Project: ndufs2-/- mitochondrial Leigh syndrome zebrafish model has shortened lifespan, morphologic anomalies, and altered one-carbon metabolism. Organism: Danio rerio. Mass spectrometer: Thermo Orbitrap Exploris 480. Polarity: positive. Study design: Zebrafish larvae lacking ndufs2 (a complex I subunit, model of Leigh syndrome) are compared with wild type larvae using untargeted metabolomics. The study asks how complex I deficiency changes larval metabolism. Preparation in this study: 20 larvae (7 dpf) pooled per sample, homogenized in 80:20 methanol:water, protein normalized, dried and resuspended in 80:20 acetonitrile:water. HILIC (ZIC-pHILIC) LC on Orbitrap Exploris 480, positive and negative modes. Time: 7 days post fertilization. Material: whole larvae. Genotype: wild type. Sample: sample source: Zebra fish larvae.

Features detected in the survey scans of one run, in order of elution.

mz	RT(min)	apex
902.578	2.15	7.0e4
300.202	2.15	7.0e4
905.597	2.15	6.5e4
626.523	2.20	9.1e4
887.566	2.20	7.1e4
504.307	2.22	1.4e6
534.297	2.22	8.5e5
157.170	2.22	4.3e5
120.066	2.22	2.8e5
562.328	2.22	2.7e5
546.354	2.22	2.6e5
130.087	2.22	2.3e5
482.316	2.22	1.8e5
628.539	2.22	1.7e5
750.545	2.22	1.5e5
108.056	2.22	1.3e5
685.204	2.22	1.0e5
488.312	2.22	9.9e4
790.540	2.22	9.6e4
106.050	2.22	9.5e4
689.560	2.22	9.2e4
837.528	2.22	9.2e4
770.571	2.22	9.1e4
758.223	2.22	8.6e4
991.674	2.22	8.2e4
570.348	2.22	8.0e4
777.564	2.22	7.9e4
280.097	2.22	7.4e4
796.586	2.22	7.1e4
577.279	2.22	6.9e4
300.290	2.25	1.6e5
148.097	2.25	1.6e5
482.339	2.25	1.5e5
828.553	2.25	1.1e5
490.292	2.25	9.2e4
675.545	2.25	8.2e4
369.337	2.25	8.0e4
344.229	2.25	6.5e4
477.279	2.27	1.6e5
97.040	2.27	1.2e5
768.555	2.30	1.7e5
124.087	2.32	4.5e5
84.081	2.32	1.1e5
270.149	2.32	1.1e5
540.378	2.32	9.7e4
87.055	2.32	8.6e4
522.279	2.34	1.0e5
907.581	2.34	8.9e4
441.318	2.34	7.7e4
303.211	2.34	6.6e4
799.546	2.37	2.3e5
693.413	2.37	2.2e5
936.615	2.37	1.9e5
153.139	2.37	1.9e5
242.285	2.37	1.6e5
769.559	2.37	1.1e5
462.299	2.37	1.0e5
200.184	2.37	1.0e5
429.272	2.37	8.2e4
226.776	2.37	7.5e4
156.139	2.39	7.4e4
304.213	2.41	1.1e5
518.265	2.41	1.0e5
102.055	2.41	7.5e4
734.571	2.44	1.5e6
521.284	2.44	2.8e5
665.382	2.44	1.2e5
167.093	2.44	1.2e5
162.059	2.44	1.2e5
266.197	2.44	1.1e5
400.343	2.44	7.8e4
826.574	2.44	6.6e4
147.077	2.46	2.8e5
564.250	2.46	1.2e5
251.186	2.46	8.8e4
283.176	2.46	7.7e4
846.294	2.46	7.3e4
186.222	2.46	6.5e4
188.129	2.46	6.4e4
161.092	2.49	2.5e5
542.263	2.49	1.9e5
778.540	2.49	9.0e4
791.564	2.49	8.1e4
158.081	2.51	2.5e5
245.187	2.51	2.5e5
172.153	2.51	2.4e5
535.300	2.51	2.1e5
707.429	2.51	1.2e5
95.086	2.51	7.8e4
768.592	2.51	7.7e4
88.112	2.53	3.6e5
163.133	2.58	8.2e4
798.543	2.60	4.1e5
86.060	2.60	1.9e5
496.353	2.60	1.0e5
483.365	2.60	7.6e4
273.168	2.60	7.2e4
300.202	2.60	7.0e4
150.055	2.63	7.4e5
200.140	2.63	2.2e5
